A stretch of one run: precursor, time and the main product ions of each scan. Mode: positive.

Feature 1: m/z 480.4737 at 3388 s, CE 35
463.2785:100 462.3633:52 338.3912:22
445.1752:22 382.1133:17 393.3893:15
395.4310:12 423.3224:8 456.8517:7
345.1974:7 223.0097:6 351.6790:6
443.9123:6 399.0422:6

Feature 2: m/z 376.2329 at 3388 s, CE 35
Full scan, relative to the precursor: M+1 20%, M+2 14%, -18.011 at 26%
358.2623:100 340.9794:85 359.0235:72
327.2793:31 313.2418:30 330.8146:17
334.8549:13 332.9164:12 224.9239:10
339.7918:10 323.0381:8 245.2786:8
319.1946:7 318.2935:7

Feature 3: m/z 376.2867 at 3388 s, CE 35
358.4091:100 359.1307:48 341.0161:29
273.0910:15 330.0553:11 345.1566:8
213.2341:8 217.0052:8 331.8682:8
309.0211:8 241.1383:6 357.7104:6
327.3774:6 115.0960:6

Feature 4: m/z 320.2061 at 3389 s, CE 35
303.0557:100 302.0892:74 285.1929:34
112.9242:18 243.0526:16 185.0804:14
171.0122:12 97.0207:12 98.9995:11
235.1585:11 123.0949:11 256.9276:10
126.9623:10 278.8355:9

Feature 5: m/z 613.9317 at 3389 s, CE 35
595.2872:100 596.1514:22 381.7983:19
502.5865:18 311.1480:18 539.3553:18
388.1854:15 481.8673:15 341.0529:10
499.4277:10 360.2818:9 369.2261:9
449.2129:8 578.3942:8

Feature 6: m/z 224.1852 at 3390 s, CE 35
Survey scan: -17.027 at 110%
207.0551:100 182.9796:77 208.1085:23
200.8431:3 178.0208:3 210.0321:2

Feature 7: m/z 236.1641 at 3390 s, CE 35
166.0155:100 151.0226:8 221.1701:3

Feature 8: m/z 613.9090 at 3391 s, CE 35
596.2277:100 267.1276:56 568.5919:49
307.2427:27 540.5152:27 597.0577:23
572.9718:21 441.0627:19 527.2578:18
207.8998:16 582.1962:16 349.1584:15
556.1685:14 484.4984:14

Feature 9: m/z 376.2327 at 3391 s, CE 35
358.8992:100 330.8828:17 240.8606:17
295.2773:9 341.3052:9 256.0449:8
312.8777:8 155.1784:7 229.0436:6
327.1104:6 262.2611:5 334.8949:5
311.1303:5 183.1072:4

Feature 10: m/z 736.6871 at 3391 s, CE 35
497.3111:100 718.3240:68 510.0557:46
522.4440:40 671.9966:38 623.1418:24
689.9765:21 565.1402:19 676.0992:18
492.2482:15 692.3009:12

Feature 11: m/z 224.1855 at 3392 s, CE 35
207.0805:100 182.9441:70 208.0532:19
206.0913:5 200.8542:4 178.1832:2
164.9122:2

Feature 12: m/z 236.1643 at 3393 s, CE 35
166.0450:100 150.9525:8 221.0322:3

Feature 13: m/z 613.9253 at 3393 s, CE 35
534.3509:100 604.4536:78 300.1771:73
596.1962:70 353.1661:67 237.2688:59
411.2233:57 483.5815:48 540.5447:47
556.4161:46 412.0969:38 521.4849:37
439.0286:34 577.6423:24

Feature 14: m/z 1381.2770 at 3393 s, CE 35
1207.8879:100

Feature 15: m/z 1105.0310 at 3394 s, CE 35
714.5201:100

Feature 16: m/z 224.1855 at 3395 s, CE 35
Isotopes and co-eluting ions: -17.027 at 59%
207.0578:100 182.8596:84 208.0476:21
200.8613:5 210.0659:3 178.0316:3

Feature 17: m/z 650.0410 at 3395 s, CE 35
451.9673:100 449.1950:27 281.2706:26
568.9340:20 548.3762:19 631.5187:17
567.0273:12 604.0902:12

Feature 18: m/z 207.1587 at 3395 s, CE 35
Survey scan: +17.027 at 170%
151.0504:100 133.0105:60 144.9609:36
88.8854:28 189.1461:8 179.1050:3
119.0155:3 100.8558:2 149.1068:2

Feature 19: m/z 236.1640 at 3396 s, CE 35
166.0971:100 150.9677:9 221.0597:2

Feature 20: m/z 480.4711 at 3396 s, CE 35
462.4123:100 438.2142:86 423.3796:69
437.3035:58 463.2881:41 419.7063:33
435.0371:30 472.1114:30 439.0573:30
413.2830:29 205.0762:28 373.6517:27
357.2383:26 180.9435:22

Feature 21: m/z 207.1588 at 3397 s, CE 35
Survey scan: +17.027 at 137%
150.9683:100 132.9794:56 145.0989:33
88.9971:23 189.1330:9 190.9825:3
107.0982:3 161.0320:3 100.8640:2
164.9937:2

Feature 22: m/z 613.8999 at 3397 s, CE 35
515.2224:100 555.2911:43 513.7256:38
309.7787:35 596.3826:33 572.6367:31
253.1082:30 595.6713:27 441.2479:27
325.2883:26 578.3990:26 442.1426:26
425.4385:23 469.3452:20

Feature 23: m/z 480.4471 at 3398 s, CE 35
462.0714:100 426.1361:43 349.3458:41
435.3506:39 462.9715:34 444.0472:27
446.5031:25 461.0846:25 331.1196:25
444.9290:24 411.2900:24 166.0678:23
309.2023:23 398.0460:23

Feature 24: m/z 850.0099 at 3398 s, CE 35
832.2043:100 694.8573:27 632.6926:20

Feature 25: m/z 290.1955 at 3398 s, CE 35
273.0512:100 272.0735:86 255.1236:28
227.0191:12 244.0334:5 247.9496:4
262.1455:3 159.0884:3 178.1742:3
175.9385:3 168.1783:3 211.1379:3
186.1100:2 245.1346:2

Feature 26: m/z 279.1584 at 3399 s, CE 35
204.9685:100 261.2000:28 149.0134:27
235.1083:13 221.1719:12 263.0135:7
219.2681:6 223.0183:6 233.0887:5
243.1617:5 95.0658:5 207.1036:5
167.0985:4 191.0356:4

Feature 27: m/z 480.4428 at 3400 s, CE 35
462.3966:100 434.1026:31 331.1088:28
438.9159:24 426.8019:14 471.6531:14
206.9811:13 427.4360:12 276.1001:12
335.9452:12 463.2558:11 445.4101:11
309.1150:11 422.3469:10

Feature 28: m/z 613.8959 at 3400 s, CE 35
311.0477:100 555.5725:79 468.9825:68
483.2842:64 596.0069:63 573.1782:52
480.2913:45 307.3206:44 568.8150:39
252.2449:37 210.0918:34 551.1149:24
405.4467:24 568.0818:23

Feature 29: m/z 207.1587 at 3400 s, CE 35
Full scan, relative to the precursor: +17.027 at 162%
150.9256:100 133.0159:61 145.0402:37
89.0054:21 189.1212:9 179.1807:3
107.0397:3 161.0019:2 149.1582:2
118.9789:2

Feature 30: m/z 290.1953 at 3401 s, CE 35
272.9979:100 272.0531:91 255.0399:58
226.8716:34 169.0235:8 176.9825:6
248.8961:5 221.0317:5 241.0228:4
159.0474:4 107.9126:4 236.9997:3
97.0659:3 137.0816:3

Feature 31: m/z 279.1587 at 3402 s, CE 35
204.8575:100 148.9432:30 261.1958:23
221.1435:14 192.9327:12 206.9039:10
237.1438:9 191.0149:6 235.1191:5
219.1396:5 200.8640:5 165.1166:4
195.1288:4 122.9874:4

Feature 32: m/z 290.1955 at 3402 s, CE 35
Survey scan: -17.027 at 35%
273.0513:100 272.2052:99 254.9613:46
169.1362:21 226.7741:17 202.0836:7
262.2740:6 241.0419:6 244.1022:5
185.1459:5 135.0186:5 167.0377:5
147.0975:5 191.1000:5

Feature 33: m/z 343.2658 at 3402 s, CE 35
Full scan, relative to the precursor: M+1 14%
325.3062:100 307.2040:5 269.1714:3
255.0839:3

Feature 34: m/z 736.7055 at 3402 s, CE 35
673.5660:100 644.1284:75 421.4763:65
503.7254:56 690.1642:54 518.4255:33
692.5635:29 657.3790:29 654.0620:28
719.3038:19 717.3036:17 451.0593:16

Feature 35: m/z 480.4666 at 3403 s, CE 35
462.0406:100 462.9304:82 419.1138:66
445.2850:48 210.9247:44 434.5081:43
143.1696:41 399.2341:38 427.2648:34
337.1152:34 268.1234:32 423.3717:28
352.1404:27 442.0113:26

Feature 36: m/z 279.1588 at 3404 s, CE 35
204.8930:100 148.9902:38 261.1199:30
235.0813:16 166.8794:8 221.0579:8
193.0937:8 201.1685:7 263.0761:6
236.9230:6 191.0701:5 95.0186:5
203.0195:4 93.1291:4

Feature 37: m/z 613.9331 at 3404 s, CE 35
439.4337:100 525.6460:100 516.6545:72
551.3198:68 423.9006:66 540.2403:66
298.0691:44 539.3566:44 527.1343:42
367.3005:40 356.1304:39 447.7636:37
464.8431:37 340.9719:33

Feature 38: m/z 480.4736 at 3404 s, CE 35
462.1901:100 463.0574:61 423.3819:44
440.8759:36 299.1430:30 395.1616:23
350.7576:22 339.4082:21 427.2587:20
406.0903:19 439.0282:18 449.2255:18
378.3202:17 429.0747:17

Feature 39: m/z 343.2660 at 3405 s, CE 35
325.2104:100 307.2356:4

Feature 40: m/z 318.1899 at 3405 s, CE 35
301.0186:100 300.3555:98 282.8536:83
255.1233:56 286.9806:21 272.0042:20
269.1808:19 214.9933:14 241.0720:14
168.9630:14 182.9200:13 171.0627:13
261.1216:12 155.1532:12

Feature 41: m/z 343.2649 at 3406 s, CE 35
325.2459:100 307.2751:3 255.1687:3
301.8914:2

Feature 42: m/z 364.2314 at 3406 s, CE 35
346.0696:100 280.2732:33 328.0697:28
123.1296:27 292.1180:22 315.3622:21
346.8942:21 282.8521:16 251.0692:14
358.2444:13 333.2836:12 228.0943:12
169.0620:11 203.1790:11

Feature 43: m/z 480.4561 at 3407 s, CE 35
462.0846:100 445.0387:46 423.2349:45
463.0440:45 350.4089:44 365.2297:33
304.2621:31 444.0514:30 179.0000:29
393.3199:27 311.3241:25 427.3265:21
433.9950:21 314.2561:21

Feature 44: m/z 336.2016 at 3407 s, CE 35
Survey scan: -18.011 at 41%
318.1071:100 318.9294:38 123.1108:23
168.9622:13 195.1325:11 300.1985:10
290.7817:10 192.2067:9 300.9194:9
261.0756:9 113.1204:8 251.1849:8
260.2749:8 180.0382:7

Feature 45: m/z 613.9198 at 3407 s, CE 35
577.9951:100 357.2725:77 569.4175:76
512.8538:73 570.1373:71 594.7767:68
585.7055:66 596.0338:57 576.0551:51
341.3571:50 568.0906:47 355.1792:42
559.5599:41 555.5632:41

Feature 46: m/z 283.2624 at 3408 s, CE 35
265.2224:100 247.3099:49 135.0639:24
149.0706:17 241.1681:17 95.0567:17
109.0765:13 151.0830:11 123.0672:9
121.0572:9 191.1627:9 133.1156:8
165.1355:8 267.1368:7

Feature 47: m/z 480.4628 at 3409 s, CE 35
462.1481:100 463.2516:61 349.0647:26
393.3708:23 460.2254:22 423.4731:19
218.0750:19 255.2354:17 409.2373:16
447.0670:16 382.7119:15 351.3304:12
437.1118:12 407.4184:11

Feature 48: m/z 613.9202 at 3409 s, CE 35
567.7708:100 595.0416:86 358.3185:47
395.4061:37 254.0372:27 572.9305:22
553.2184:22 596.3540:21 511.7668:19
407.2213:19 357.1531:18 382.3292:17
399.2375:16 412.3896:16

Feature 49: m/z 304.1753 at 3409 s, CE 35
287.0942:100 286.2278:65 262.8672:31
273.0241:25 269.0521:20 258.2582:14
267.9475:10 255.1011:9 134.0652:9
191.0743:8 275.9193:8 210.8652:7
218.9754:7 185.2261:6

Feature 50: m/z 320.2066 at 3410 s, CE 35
284.8798:100 302.9680:83 302.0567:64
242.8602:18 283.9724:18 126.8836:16
123.0893:15 185.0779:13 98.9742:12
257.1592:11 113.1186:11 235.1258:9
274.2776:9 157.0939:8

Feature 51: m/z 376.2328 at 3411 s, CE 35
358.6781:100 340.9770:94 327.1043:25
312.9052:16 169.1538:12 318.3607:11
187.1409:10 263.8610:10 164.1181:9
215.0895:9 359.3841:8 293.0664:7
177.1842:7 156.9067:7

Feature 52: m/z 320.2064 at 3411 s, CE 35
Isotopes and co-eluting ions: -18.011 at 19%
284.7779:100 303.0853:95 302.1086:60
184.8663:24 243.1471:20 96.8862:13
278.9266:12 98.9817:11 244.8312:11
157.0530:9 123.1162:8 278.0412:8
275.1182:7 245.9899:7

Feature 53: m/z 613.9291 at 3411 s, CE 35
339.3762:100 491.3759:85 295.2307:75
595.3884:74 243.0651:69 355.2278:68
412.0236:65 353.2080:62 495.3805:56
357.0871:54 465.5437:52 579.0532:51
539.2422:45 517.1279:44

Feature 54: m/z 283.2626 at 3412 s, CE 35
265.1847:100 247.1678:51 149.0953:18
135.0813:16 94.9871:14 108.9486:13
267.2133:11 241.2605:10 163.0776:8
123.0401:8 195.0314:7 137.0595:7
151.1318:6 169.0603:6

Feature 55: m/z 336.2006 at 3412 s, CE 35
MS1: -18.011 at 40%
318.3834:100 319.1587:56 301.1767:53
122.9361:35 327.1814:34 300.1711:33
290.1506:31 217.2767:27 114.9906:26
261.0688:21 306.2689:19 140.8664:15
251.1409:14 168.8885:13

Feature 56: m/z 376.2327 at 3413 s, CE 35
358.2366:100 359.1570:54 327.1360:54
340.4066:53 341.0269:52 274.8233:21
313.2946:20 168.9324:17 334.7975:16
303.1847:13 181.1357:12 153.1381:11
161.1498:11 239.0710:10

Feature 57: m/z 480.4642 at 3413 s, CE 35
462.5230:100 423.3098:27 419.3141:25
391.1679:19 376.8620:18 463.4709:18
409.9753:13 331.1219:13 410.7404:12
373.1021:10 392.9079:9 450.3806:9
269.2745:9 451.8413:8

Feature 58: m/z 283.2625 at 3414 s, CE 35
265.2763:100 247.1148:37 95.0020:16
134.9985:14 149.1140:13 121.0885:13
108.9568:10 213.1374:10 123.0075:9
165.0551:8 93.0219:7 151.0764:7
163.1425:6 139.0084:6

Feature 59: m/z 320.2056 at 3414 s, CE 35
284.7125:100 303.0668:83 302.3529:69
184.8636:35 98.9722:23 278.9778:23
243.0441:21 138.9201:21 235.2724:18
112.9991:18 227.0175:14 257.1154:13
126.9166:12 183.0789:11

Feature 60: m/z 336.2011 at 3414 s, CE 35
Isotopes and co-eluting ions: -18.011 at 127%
318.1109:100 319.0222:71 169.0240:41
123.0737:32 290.1617:28 300.2844:26
112.8960:19 277.0157:19 301.0021:19
283.3098:18 251.1900:17 295.0212:17
115.0792:16 98.9860:15

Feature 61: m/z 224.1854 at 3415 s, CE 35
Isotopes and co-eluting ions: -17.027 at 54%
206.9623:100 182.8659:69 208.0335:18
200.8934:4 209.9853:3 178.1356:3

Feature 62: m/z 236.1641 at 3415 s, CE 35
165.9890:100 151.0491:10 221.1261:3

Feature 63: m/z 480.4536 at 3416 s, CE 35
462.3535:100 417.0245:70 349.9632:51
411.0450:43 434.2301:38 444.4442:36
423.3559:35 416.0191:29 420.6643:28
382.9190:27 268.9521:26 463.4631:24
440.1262:24 471.4662:22

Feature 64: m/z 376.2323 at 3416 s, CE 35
340.9248:100 359.1133:74 169.0201:41
358.2085:39 334.7557:37 313.3356:26
225.0490:16 277.3477:11 214.9778:9
323.1793:8 180.9344:8 115.0871:7
211.8677:7 348.3327:5

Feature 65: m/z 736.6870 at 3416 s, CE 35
715.5385:100 676.0425:62 718.1310:60
589.9313:45 544.1525:39 522.0533:39
693.5118:32 452.8645:23

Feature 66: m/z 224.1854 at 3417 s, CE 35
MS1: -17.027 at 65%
207.1042:100 182.9356:74 208.1314:19
200.8815:7 206.0235:6 179.9426:2

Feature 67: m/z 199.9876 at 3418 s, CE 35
158.8567:100 182.0578:7 83.0186:4
97.0553:3 84.0285:2

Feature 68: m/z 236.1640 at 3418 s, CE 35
166.0142:100 151.0219:9 221.1424:2

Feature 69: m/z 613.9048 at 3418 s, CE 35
300.2655:100 546.8545:95 555.8372:70
309.1260:48 397.4291:46 247.2518:42
262.8371:38 570.6581:38 381.0221:38
296.8055:32 447.4125:32 568.5666:28
539.3940:27 483.2267:23

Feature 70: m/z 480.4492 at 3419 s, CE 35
463.1551:100 419.3397:95 445.1479:76
423.3568:44 461.9926:43 247.1889:41
222.2782:37 438.9962:35 412.2873:33
435.2076:32 455.0311:30 229.1708:28
309.0239:25 421.9312:20

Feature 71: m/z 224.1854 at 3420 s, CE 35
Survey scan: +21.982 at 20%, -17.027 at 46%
207.0638:100 182.8810:68 208.0861:23
206.0088:5 200.8549:4 210.0197:4

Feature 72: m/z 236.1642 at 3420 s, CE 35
166.0356:100 151.0886:9 221.1907:4

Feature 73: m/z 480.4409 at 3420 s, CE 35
462.2809:100 422.1472:39 409.3324:31
463.0841:29 439.0582:29 320.9661:18
278.2856:17 441.9649:17 374.4266:16
308.0547:16 171.1096:14 187.0685:13
193.9626:13 271.2021:13

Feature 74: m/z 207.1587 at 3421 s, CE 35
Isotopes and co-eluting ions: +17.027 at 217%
151.0651:100 133.0896:57 145.0417:39
88.9903:20 189.1038:9 190.8631:4
118.9896:3 179.1752:3 186.1442:2

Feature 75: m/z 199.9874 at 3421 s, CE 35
158.9173:100 183.1043:5 182.0929:4
98.0196:3 84.0278:3 83.0478:3
108.0018:3 122.0337:3 156.1267:2
97.0404:2

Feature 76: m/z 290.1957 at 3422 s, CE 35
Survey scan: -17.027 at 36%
273.0113:100 226.8427:21 271.9166:20
255.1440:8 169.1066:7 244.1042:6
275.0001:4 184.9699:4 147.1177:4
262.2076:3 208.9055:3 225.8189:3
96.0561:3 112.9116:2

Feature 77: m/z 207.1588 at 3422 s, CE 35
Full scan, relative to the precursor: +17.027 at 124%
151.0637:100 132.9104:52 145.0441:33
89.0071:23 189.1321:8 161.0404:3
107.0530:3 123.0022:2 191.0345:2

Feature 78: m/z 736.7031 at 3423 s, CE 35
691.1426:100 690.5312:86 676.2979:84
699.3351:73 647.2757:65 693.7044:51
719.9473:48 718.2047:46 415.1675:45

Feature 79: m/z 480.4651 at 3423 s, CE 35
423.1279:100 463.3638:93 392.3644:71
442.6830:68 179.1725:64 336.6942:62
367.1391:61 444.9164:58 439.1415:54
216.9655:53 393.3977:49 321.1511:48
157.0462:43 391.1993:39

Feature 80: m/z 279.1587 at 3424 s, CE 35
204.8148:100 261.1108:51 148.9413:31
221.1693:17 235.0347:14 193.0209:13
233.1258:10 167.0670:10 237.9818:7
243.1481:7 252.9409:6 219.1406:6
251.2108:5 222.9342:5

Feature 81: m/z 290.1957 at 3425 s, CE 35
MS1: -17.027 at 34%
273.0246:100 272.2299:44 169.0275:24
226.9375:11 255.3056:9 258.9814:7
223.7950:7 269.1057:5 281.1667:5
223.1467:4 146.9425:4 274.3357:3
249.1811:3 96.9219:3

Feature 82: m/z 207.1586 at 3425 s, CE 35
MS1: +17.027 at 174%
150.9807:100 133.1003:44 145.0441:32
88.9602:25 189.0843:6 165.0649:4
149.0274:3 191.0051:3

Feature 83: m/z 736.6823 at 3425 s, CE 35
719.2805:100 697.8596:52 504.4031:48
719.9307:40 664.9641:33 413.6538:29
543.3152:24 560.1977:23 592.0804:23
550.1042:21 720.9108:18

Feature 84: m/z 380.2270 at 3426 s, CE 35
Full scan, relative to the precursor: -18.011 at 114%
362.2575:100 363.3681:29 123.0181:25
213.0634:25 185.1772:19 344.3672:14
320.2786:11 367.8391:11 352.1663:10
336.4120:9 321.0666:8 144.9809:8
296.2408:7 178.7799:6

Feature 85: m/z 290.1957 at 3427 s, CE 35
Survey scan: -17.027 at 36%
272.7253:100 226.9068:19 248.8404:6
185.0751:5 169.1405:5 261.1118:5
254.9026:4 253.9550:4 155.1057:4
226.0856:3 190.2156:2

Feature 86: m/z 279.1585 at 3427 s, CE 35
204.9447:100 261.2118:29 148.9245:23
235.0738:20 221.1635:11 233.1531:10
263.0627:7 203.1895:6 192.8800:6
243.2165:6 95.0024:5 134.9243:5
253.0660:5 209.1321:4

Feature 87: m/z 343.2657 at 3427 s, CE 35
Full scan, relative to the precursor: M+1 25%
325.1497:100 307.3091:6 255.2696:2

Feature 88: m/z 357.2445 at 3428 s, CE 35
339.2291:100 315.9000:11 245.1961:8
321.3112:5 254.9812:5 237.0341:4
197.0597:4 209.2052:4 263.1716:3
333.8466:3 311.3065:3 123.0728:2
199.1111:2 303.1243:2

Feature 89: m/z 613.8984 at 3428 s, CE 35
595.3200:100 481.5382:61 570.8452:52
574.6517:47 599.2310:46 293.2623:27
358.4397:26 520.6611:24 395.2943:24
427.2238:22 237.2677:18 267.0812:18
423.2213:17 405.4205:15

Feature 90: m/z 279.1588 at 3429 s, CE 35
205.0117:100 149.0006:22 221.0823:20
261.1663:19 237.2070:15 233.0885:9
235.0904:7 263.0431:6 167.0248:4
193.0229:4 200.9384:4 162.9832:4
95.0432:4 109.0638:3

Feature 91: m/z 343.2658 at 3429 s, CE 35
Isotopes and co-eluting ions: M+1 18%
325.1808:100 307.2824:7 302.0554:3
297.1479:2

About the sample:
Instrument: LTQ-FT (Thermo Fisher Scientific)
This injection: blank injection
Study: LC-MS analysis of parsley
